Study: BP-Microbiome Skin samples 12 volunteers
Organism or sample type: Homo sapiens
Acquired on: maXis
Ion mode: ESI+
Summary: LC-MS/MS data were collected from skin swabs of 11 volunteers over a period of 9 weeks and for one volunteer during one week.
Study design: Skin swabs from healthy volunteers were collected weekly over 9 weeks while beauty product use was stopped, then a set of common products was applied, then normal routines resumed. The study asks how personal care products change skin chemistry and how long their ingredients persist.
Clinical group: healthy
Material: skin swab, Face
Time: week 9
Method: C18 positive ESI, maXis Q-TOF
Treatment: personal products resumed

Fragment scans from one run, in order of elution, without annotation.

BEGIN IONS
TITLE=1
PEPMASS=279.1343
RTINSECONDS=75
136.0745 100
120.0849 50
248.0115 49
149.0268 44
262.1162 36
165.1623 35
191.0879 35
132.9881 35
217.0918 31
169.1227 30
END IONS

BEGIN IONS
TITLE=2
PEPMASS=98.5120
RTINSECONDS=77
98.5104 100
90.5251 60
96.0077 35
END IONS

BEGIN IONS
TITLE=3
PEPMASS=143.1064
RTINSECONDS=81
143.1036 100
125.0930 70
84.9581 45
107.0885 43
85.0640 38
106.9602 33
125.9919 31
97.1036 28
END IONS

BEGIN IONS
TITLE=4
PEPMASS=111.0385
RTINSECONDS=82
99.0134 100
88.0241 35
87.0097 32
91.9969 30
96.0087 29
90.0057 24
106.0350 22
105.0159 22
END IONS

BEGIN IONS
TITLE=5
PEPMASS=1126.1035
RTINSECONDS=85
205.0981 100
206.0986 46
188.0699 42
922.0045 34
147.0699 22
205.1319 20
944.0363 17
146.0600 17
745.9417 17
922.0691 17
END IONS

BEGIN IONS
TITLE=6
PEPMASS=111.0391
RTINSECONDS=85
99.0107 100
87.0042 47
111.0425 40
END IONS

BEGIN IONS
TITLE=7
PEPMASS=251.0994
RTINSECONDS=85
136.0731 100
215.1249 86
235.1679 85
95.0575 83
173.9969 71
191.0274 53
95.0924 52
233.1450 38
125.0964 35
183.0941 21
END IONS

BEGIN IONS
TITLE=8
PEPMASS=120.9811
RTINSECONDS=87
102.9725 100
84.9580 54
79.0153 47
END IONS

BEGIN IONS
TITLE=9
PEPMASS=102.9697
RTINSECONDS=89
97.0291 100
84.9584 81
82.4879 53
99.5287 50
END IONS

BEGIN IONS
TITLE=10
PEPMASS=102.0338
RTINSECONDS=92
102.0908 100
101.0589 45
END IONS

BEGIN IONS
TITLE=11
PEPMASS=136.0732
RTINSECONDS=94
136.0708 100
90.9493 39
111.1368 28
END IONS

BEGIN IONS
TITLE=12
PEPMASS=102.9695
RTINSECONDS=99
88.0220 100
81.5212 58
79.0171 58
98.6672 53
99.5320 46
END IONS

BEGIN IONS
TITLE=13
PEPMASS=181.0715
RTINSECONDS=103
181.0730 100
159.9690 60
124.0507 27
137.0024 19
163.0969 19
88.9321 17
119.9760 17
117.9379 17
97.9712 17
171.9942 16
END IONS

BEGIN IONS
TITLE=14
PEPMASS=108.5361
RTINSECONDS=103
96.0109 100
98.0166 88
90.9459 52
END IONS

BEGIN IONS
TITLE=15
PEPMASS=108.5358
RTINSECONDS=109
87.0041 100
89.9623 96
99.0130 94
96.0115 91
END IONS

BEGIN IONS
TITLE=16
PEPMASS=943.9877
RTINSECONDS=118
943.9921 100
317.1136 67
797.4413 64
325.2076 47
386.4744 46
698.1339 46
736.1033 45
797.9073 43
348.0625 41
904.2825 40
END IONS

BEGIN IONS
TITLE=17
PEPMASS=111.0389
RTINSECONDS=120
97.0310 100
99.0140 100
87.0022 94
96.0115 84
109.0385 83
99.1178 34
END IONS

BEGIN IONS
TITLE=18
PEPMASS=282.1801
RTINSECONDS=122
282.1806 100
95.0614 60
209.0396 43
255.8871 41
150.0209 36
254.0270 36
191.0768 35
166.0217 33
218.0769 33
133.0797 32
END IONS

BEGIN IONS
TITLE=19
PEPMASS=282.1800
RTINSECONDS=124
282.1780 100
81.0730 50
223.0960 35
236.1351 33
223.0337 32
218.8761 32
163.0764 30
176.0825 28
265.1533 27
235.9946 25
END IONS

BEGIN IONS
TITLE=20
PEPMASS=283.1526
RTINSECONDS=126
89.0595 100
133.1003 100
265.1500 92
265.0691 89
239.1537 88
174.0493 79
164.1494 68
161.0795 62
225.1674 62
112.1197 61
END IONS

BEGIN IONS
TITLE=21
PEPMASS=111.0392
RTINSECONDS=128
99.0130 100
87.0023 95
111.0390 52
91.0261 31
END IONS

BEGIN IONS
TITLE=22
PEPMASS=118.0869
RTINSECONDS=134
118.0858 100
116.9672 34
117.0543 16
117.9615 16
118.0393 15
117.0758 12
END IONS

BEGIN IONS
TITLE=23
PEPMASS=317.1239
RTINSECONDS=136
255.1180 100
299.1125 81
209.0802 69
88.9076 66
227.0926 64
159.1143 61
232.0352 61
264.0926 51
169.0967 48
283.1924 48
END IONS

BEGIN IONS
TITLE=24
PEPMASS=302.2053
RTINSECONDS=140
171.1118 100
137.0573 61
172.1197 50
296.1397 39
269.0649 38
259.0544 38
268.0688 37
284.2739 36
125.0607 33
133.1095 33
END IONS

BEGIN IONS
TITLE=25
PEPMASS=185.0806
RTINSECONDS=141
185.0785 100
153.0518 31
102.9643 21
154.0588 21
139.0809 20
143.9595 18
158.0211 18
123.0798 18
112.0355 17
153.0750 17
END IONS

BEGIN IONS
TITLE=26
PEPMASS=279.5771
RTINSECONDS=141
268.0714 100
239.0645 64
185.0818 60
195.0376 57
171.1087 56
110.9754 53
159.0824 53
171.0307 51
232.0654 51
153.0540 50
END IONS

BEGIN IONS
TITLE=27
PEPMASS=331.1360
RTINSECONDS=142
331.1366 100
149.0605 70
313.1925 30
150.0657 27
309.0479 23
105.0280 23
317.0638 22
161.0643 20
167.0707 20
236.0800 20
END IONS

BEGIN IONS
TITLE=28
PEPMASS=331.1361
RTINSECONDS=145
331.1370 100
149.0593 23
136.0731 15
201.1265 8
233.1480 8
209.1201 7
262.9084 7
159.0926 7
137.0651 7
184.1311 7
END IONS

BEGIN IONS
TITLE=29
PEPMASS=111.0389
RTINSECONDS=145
87.0023 100
88.0232 91
97.0115 77
97.0252 75
END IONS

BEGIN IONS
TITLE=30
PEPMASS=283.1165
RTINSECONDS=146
283.1152 100
197.1274 56
238.1157 51
245.3075 45
156.0779 43
134.0861 38
192.1086 38
161.0821 37
129.1057 35
149.0363 35
END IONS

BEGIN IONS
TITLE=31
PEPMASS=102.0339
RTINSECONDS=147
100.0383 100
88.0224 62
END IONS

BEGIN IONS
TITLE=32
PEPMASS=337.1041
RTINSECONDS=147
337.1075 100
335.1882 55
132.0063 48
241.1037 44
200.1232 42
309.0761 40
199.1738 38
129.1012 37
120.0782 36
317.1029 36
END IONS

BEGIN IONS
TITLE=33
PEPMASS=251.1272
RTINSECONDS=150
251.1288 100
151.0918 81
149.0971 66
229.1679 50
189.0789 48
232.9386 41
217.1297 40
149.0607 37
194.9406 37
207.0625 33
END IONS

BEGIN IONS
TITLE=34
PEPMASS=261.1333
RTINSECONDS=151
123.0805 100
243.1242 82
244.1228 56
192.9776 54
133.0660 49
192.1252 48
110.0663 43
201.1059 39
169.0869 38
188.1696 38
END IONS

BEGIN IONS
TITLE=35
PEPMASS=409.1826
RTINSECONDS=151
409.1872 100
223.0991 78
383.8527 67
136.0777 63
157.1104 61
191.0658 59
291.7569 56
315.1590 56
159.0775 55
269.0945 52
END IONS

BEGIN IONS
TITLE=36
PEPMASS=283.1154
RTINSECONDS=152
283.1155 100
268.0812 14
263.2404 14
178.1753 14
231.7386 13
264.1346 13
265.1385 13
187.1103 12
189.0952 12
125.0897 12
END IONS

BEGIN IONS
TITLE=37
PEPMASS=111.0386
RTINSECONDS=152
100.0334 100
87.0031 99
79.0153 90
88.0213 86
91.0270 79
95.0594 79
96.0057 77
99.0130 73
111.0377 64
101.0949 46
END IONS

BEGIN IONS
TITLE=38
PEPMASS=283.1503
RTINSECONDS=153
283.1509 100
265.1424 28
254.1633 22
225.1765 21
274.1334 20
99.0486 18
251.0826 18
264.1121 18
266.0962 17
175.0290 17
END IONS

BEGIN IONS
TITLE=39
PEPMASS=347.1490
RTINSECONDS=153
311.1265 100
211.0726 71
181.0858 66
123.0415 50
242.1266 50
253.0978 48
165.0575 40
267.1116 40
183.0835 39
211.1026 38
END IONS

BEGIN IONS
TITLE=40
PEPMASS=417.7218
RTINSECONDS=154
221.1171 100
289.1028 96
416.2151 95
176.1022 92
191.0961 91
193.0798 85
134.0514 84
75.0600 80
89.0445 77
149.0704 77
END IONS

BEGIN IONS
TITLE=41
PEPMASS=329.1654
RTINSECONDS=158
269.1361 100
271.1422 23
173.1431 17
199.1514 17
198.9888 17
139.1115 17
179.0362 17
270.1358 17
317.2129 17
177.0706 16
END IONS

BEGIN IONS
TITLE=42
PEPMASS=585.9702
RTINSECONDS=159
171.0827 100
186.1245 100
217.0798 97
432.2361 89
433.9115 85
297.1377 79
532.0716 78
374.1889 77
345.1523 74
378.8834 74
END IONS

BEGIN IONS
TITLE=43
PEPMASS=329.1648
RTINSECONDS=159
269.1350 100
215.0752 51
310.1885 49
247.0824 49
249.0957 47
181.0847 45
290.1157 45
298.0828 45
244.9434 42
311.1871 42
END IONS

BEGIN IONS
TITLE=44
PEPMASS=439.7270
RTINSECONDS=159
106.0502 100
375.1683 54
435.2357 51
121.0649 49
430.4731 49
378.2684 48
390.1920 48
88.0400 45
122.0687 45
289.1042 45
END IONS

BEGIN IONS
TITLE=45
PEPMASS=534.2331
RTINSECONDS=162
137.0580 100
195.1099 58
283.1549 57
167.0721 56
213.1177 52
529.2875 51
86.1126 45
159.1051 45
257.1512 45
129.1010 43
END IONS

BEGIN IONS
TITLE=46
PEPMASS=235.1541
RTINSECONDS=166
217.1075 100
155.0699 51
125.0963 49
219.1005 43
173.0797 42
217.1466 36
185.8913 28
218.1208 28
169.0760 26
143.1046 25
END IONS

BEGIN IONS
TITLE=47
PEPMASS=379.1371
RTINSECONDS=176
181.0513 100
207.0685 62
179.0687 54
333.1339 50
241.0852 42
363.3073 34
175.1289 28
363.1542 27
373.0669 27
176.0984 27
END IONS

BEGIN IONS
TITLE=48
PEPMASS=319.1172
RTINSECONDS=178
177.0569 100
301.1032 58
193.1213 50
101.0630 50
249.1555 49
306.1023 49
158.9998 45
280.9257 45
159.0926 43
201.1511 41
END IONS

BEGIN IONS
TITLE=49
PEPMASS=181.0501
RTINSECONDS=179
181.0513 100
131.0011 36
169.0586 36
165.0728 33
177.9814 31
138.1004 29
163.0029 29
140.0980 27
160.0745 25
110.0309 25
END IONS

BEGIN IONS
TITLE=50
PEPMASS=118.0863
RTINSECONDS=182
118.0862 100
105.1239 26
END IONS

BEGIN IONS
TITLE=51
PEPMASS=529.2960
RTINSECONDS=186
285.1299 100
267.1558 93
167.0351 36
185.0765 27
275.1316 26
227.1406 25
205.0863 25
372.1805 23
514.2259 22
438.2373 22
END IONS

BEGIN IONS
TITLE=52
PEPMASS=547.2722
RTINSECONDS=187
167.0706 100
285.1301 90
249.0896 57
511.1966 55
536.9944 54
487.2135 52
303.0700 51
299.0207 50
413.1710 50
357.0771 50
END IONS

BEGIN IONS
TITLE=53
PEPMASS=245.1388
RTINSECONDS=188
245.1419 100
125.0930 60
189.1129 55
143.1071 40
126.0990 29
193.0440 28
123.1188 27
153.1268 27
228.1575 27
131.0057 25
END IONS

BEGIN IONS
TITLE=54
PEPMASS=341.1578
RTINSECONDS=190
341.1602 100
163.0773 39
291.0985 28
121.0452 22
219.1850 22
325.1642 21
120.0782 21
135.1240 20
141.1257 20
149.0995 19
END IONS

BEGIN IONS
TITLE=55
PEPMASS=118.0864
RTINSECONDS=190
118.0857 100
118.1062 30
END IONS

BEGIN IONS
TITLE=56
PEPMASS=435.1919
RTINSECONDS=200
435.1948 100
181.0481 82
167.0705 53
99.0842 44
399.1610 40
354.1529 38
346.0961 33
223.0961 33
166.1242 32
373.0632 32
END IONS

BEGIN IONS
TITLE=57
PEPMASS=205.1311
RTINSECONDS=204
205.1335 100
176.0430 30
142.0933 29
154.0210 27
103.0511 27
141.0927 26
178.1194 23
125.0186 22
150.1914 21
189.1280 20
END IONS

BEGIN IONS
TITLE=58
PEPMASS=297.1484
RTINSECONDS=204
223.0750 100
237.0940 74
261.1867 50
288.0608 49
107.0856 46
211.0782 46
132.0589 46
193.1323 46
95.0885 45
157.1054 45
END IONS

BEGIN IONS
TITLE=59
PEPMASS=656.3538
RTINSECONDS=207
181.0528 100
656.3539 89
629.5287 50
296.0956 49
130.1061 46
314.0978 42
289.0976 42
298.1894 42
183.1560 41
253.0901 41
END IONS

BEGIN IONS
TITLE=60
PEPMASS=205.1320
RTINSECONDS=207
205.1349 100
197.1283 74
184.9954 55
184.0934 52
164.0528 49
169.0943 42
115.0051 5
END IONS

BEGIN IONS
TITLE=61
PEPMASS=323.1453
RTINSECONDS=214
323.1477 100
307.1636 29
207.1581 28
144.0954 25
91.0554 23
114.0667 23
241.1220 23
234.1565 23
129.0898 22
308.1608 22
END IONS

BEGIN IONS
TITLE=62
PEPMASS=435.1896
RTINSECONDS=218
121.0370 100
139.0442 78
303.0837 75
226.0841 73
277.1829 69
195.0654 68
249.1559 64
307.1882 64
150.0720 63
121.0627 62
END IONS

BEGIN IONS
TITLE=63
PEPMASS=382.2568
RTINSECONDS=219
382.2589 100
380.2464 33
290.2108 29
124.0534 27
221.1227 26
351.1995 25
321.2211 23
125.0607 23
151.1478 23
167.0888 23
END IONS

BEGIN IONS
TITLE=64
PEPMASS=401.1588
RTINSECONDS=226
330.1146 100
383.1472 99
195.0737 93
401.1647 84
279.0976 80
315.0860 79
350.1946 75
230.1525 64
187.0777 62
167.1172 61
END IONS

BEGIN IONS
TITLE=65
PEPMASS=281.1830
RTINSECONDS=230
221.1504 100
112.0861 60
107.0486 54
189.1254 53
136.0778 52
171.9029 52
265.1502 52
218.1592 51
135.1171 50
182.0760 48
END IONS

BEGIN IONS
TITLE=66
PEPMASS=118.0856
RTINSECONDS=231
118.0857 100
118.0609 34
117.6487 22
118.1257 2
END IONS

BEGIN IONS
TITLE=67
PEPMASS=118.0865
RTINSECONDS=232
118.0870 100
99.7145 7
END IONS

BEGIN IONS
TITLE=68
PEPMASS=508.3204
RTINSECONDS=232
207.1069 100
243.1516 91
382.7514 91
312.0576 87
87.0505 85
296.1230 85
265.1793 84
419.2991 81
146.0951 80
207.0669 76
END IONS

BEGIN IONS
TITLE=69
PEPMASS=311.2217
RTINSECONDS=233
311.2180 100
293.2092 60
275.2051 50
107.0855 48
191.1426 42
168.0952 41
123.1142 40
135.1134 39
122.1082 37
147.1112 35
END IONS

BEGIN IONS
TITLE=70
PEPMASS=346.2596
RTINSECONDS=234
311.2223 100
293.2138 73
275.2024 70
310.2377 68
125.0977 47
256.1287 45
311.2646 45
162.1257 45
135.1200 43
211.1695 43
END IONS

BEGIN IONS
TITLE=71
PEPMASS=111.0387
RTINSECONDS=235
87.0040 100
96.0037 92
97.0251 91
77.9989 84
99.0137 78
88.0250 76
89.9340 71
100.0303 63
74.9721 49
98.9081 29
END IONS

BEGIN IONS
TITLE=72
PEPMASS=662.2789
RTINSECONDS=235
297.1155 100
181.0472 91
417.1539 71
165.0625 68
375.1430 61
268.1071 60
321.1299 58
209.0810 57
461.1555 57
179.0706 56
END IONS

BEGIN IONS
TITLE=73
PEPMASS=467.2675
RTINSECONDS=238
467.2715 100
465.2961 74
117.1038 61
465.2473 55
211.1372 52
101.0585 51
159.1051 51
177.1207 49
237.0739 47
312.1452 47
END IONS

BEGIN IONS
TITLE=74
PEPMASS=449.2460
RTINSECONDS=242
433.2115 100
137.0558 80
351.1774 75
269.1499 74
275.1348 71
267.1804 70
97.0996 67
123.0393 67
404.2848 67
279.1923 65
END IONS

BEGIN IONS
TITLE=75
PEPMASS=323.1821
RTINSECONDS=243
323.1851 100
321.1620 69
171.0853 56
89.0201 54
109.0659 54
94.9819 51
307.1848 49
227.1435 48
122.0951 47
155.0985 46
END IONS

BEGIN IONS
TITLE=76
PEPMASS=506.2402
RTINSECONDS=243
309.1514 100
310.1442 27
255.1053 22
177.1128 18
97.0271 17
262.1385 17
193.0576 16
124.0801 16
248.1710 16
342.1059 16
END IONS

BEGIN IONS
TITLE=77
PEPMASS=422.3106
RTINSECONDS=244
229.1443 100
269.1721 92
369.2601 73
351.2498 61
352.2530 43
199.1008 39
378.2727 37
277.2094 35
173.1139 33
156.0854 33
END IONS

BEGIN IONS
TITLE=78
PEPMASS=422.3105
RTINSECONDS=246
229.1466 100
269.1748 83
369.2660 58
277.2103 49
275.1956 34
370.2844 28
351.2538 24
403.2741 23
230.1516 23
358.4267 23
END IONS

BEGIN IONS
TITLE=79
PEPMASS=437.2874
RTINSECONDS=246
437.2895 100
435.2380 40
435.2720 34
281.1455 30
124.9963 30
141.0890 28
417.6641 27
167.0761 27
151.1088 26
195.0959 26
END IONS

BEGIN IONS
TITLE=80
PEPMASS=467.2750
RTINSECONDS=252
467.2748 100
180.1364 42
174.1097 41
422.1289 41
413.2315 39
449.2562 39
121.0431 36
351.2297 36
309.1706 35
103.0733 34
END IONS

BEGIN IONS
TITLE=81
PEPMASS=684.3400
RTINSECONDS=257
353.2317 100
433.2121 69
173.0850 46
351.2124 43
217.1049 42
353.1880 40
389.1758 40
354.2325 37
235.1036 35
312.1977 33
END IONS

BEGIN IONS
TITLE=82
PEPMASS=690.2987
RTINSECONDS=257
690.2969 100
95.0031 79
530.1426 64
668.0471 64
348.2737 62
278.1733 62
503.7888 62
185.1033 61
119.0825 58
660.4591 56
END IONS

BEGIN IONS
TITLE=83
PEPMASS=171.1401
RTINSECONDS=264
97.1017 100
171.1392 78
125.0962 62
137.0790 41
155.1084 38
126.0967 34
135.0778 33
123.0768 29
143.1046 29
137.1628 13
END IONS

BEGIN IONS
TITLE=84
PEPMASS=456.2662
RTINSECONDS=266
239.1271 100
240.1325 21
207.0725 19
431.2572 19
145.9053 17
173.0620 17
235.0855 17
155.1010 17
239.0923 17
267.1134 17
END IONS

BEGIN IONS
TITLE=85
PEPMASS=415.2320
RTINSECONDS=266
379.2541 100
125.0963 91
227.1301 74
400.8825 72
239.1599 67
209.1086 65
85.0276 64
359.6962 63
181.0561 58
151.1088 58
END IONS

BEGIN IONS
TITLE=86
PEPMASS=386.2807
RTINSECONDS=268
386.2817 100
182.0902 39
236.1413 29
160.0518 27
369.3135 27
174.0808 27
187.1545 26
235.1678 26
350.2169 26
363.7000 23
END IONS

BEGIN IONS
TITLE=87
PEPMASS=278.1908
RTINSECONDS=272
278.1944 100
135.0801 63
217.1970 58
261.1867 54
97.0976 48
122.1061 48
234.0290 45
235.1769 44
97.0702 43
125.0986 38
END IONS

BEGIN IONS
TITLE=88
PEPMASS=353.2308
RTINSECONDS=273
353.2350 100
351.2016 98
117.0909 68
325.1789 64
315.0672 62
101.0569 52
189.1335 52
244.1445 51
316.2080 51
223.1228 47
END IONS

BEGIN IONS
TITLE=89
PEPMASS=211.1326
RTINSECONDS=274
149.1358 100
165.1314 78
195.1222 67
180.0642 63
175.0973 56
133.0843 53
193.1239 51
149.0557 49
95.0497 47
131.0874 37
END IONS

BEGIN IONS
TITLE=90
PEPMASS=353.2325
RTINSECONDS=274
353.2294 100
333.2111 62
351.2162 58
199.1260 54
97.1015 45
163.1119 43
167.1557 42
189.1662 37
109.0675 36
213.0508 36
END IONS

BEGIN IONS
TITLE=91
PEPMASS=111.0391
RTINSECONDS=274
100.0343 100
74.9808 91
87.0031 84
96.0154 80
109.0197 74
88.0245 73
END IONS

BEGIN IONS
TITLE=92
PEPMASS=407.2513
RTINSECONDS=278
407.2555 100
287.1438 33
382.1682 33
147.0795 32
405.2378 32
259.1550 31
193.1212 30
199.1458 30
112.0482 29
353.2668 29
END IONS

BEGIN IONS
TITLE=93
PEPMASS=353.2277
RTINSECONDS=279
353.2229 100
83.0485 48
266.2162 47
318.2333 45
258.1946 44
219.0938 41
351.2134 41
195.1404 39
279.1591 39
295.1897 39
END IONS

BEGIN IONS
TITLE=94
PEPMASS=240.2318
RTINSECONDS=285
240.2320 100
125.1030 18
212.1060 15
159.0449 15
109.1111 12
203.1379 11
221.1613 11
184.1850 11
220.9485 11
163.0734 10
END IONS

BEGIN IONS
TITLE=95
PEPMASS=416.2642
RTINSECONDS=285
225.1406 100
130.0584 94
189.1635 93
168.0746 83
230.1223 83
380.2467 79
199.1485 78
229.1373 78
166.0857 75
218.1091 75
END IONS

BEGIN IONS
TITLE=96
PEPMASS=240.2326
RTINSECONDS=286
240.2329 100
179.1452 24
109.1049 20
163.0765 18
106.0350 15
186.1327 11
123.0438 10
192.0839 7
223.1585 5
151.0942 4
END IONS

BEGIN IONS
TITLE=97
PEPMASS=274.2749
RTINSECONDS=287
274.2709 100
159.0074 28
211.0651 27
258.1404 23
141.0880 22
223.1348 21
229.1525 21
191.0906 18
151.0380 16
212.1264 15
END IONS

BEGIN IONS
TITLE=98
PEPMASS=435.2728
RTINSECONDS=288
435.2749 100
433.2549 68
319.1904 46
411.0121 36
305.1606 34
417.2462 30
333.2079 30
377.1870 29
433.1669 28
263.1407 28
END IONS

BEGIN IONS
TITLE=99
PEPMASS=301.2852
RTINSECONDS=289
240.2324 100
301.2808 73
188.0906 31
161.0872 22
107.0486 21
179.1026 21
239.1292 21
241.2330 21
283.1751 19
265.1810 18
END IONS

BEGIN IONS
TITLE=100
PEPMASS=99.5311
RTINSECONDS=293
88.0244 100
97.0295 60
79.0172 47
82.0227 38
END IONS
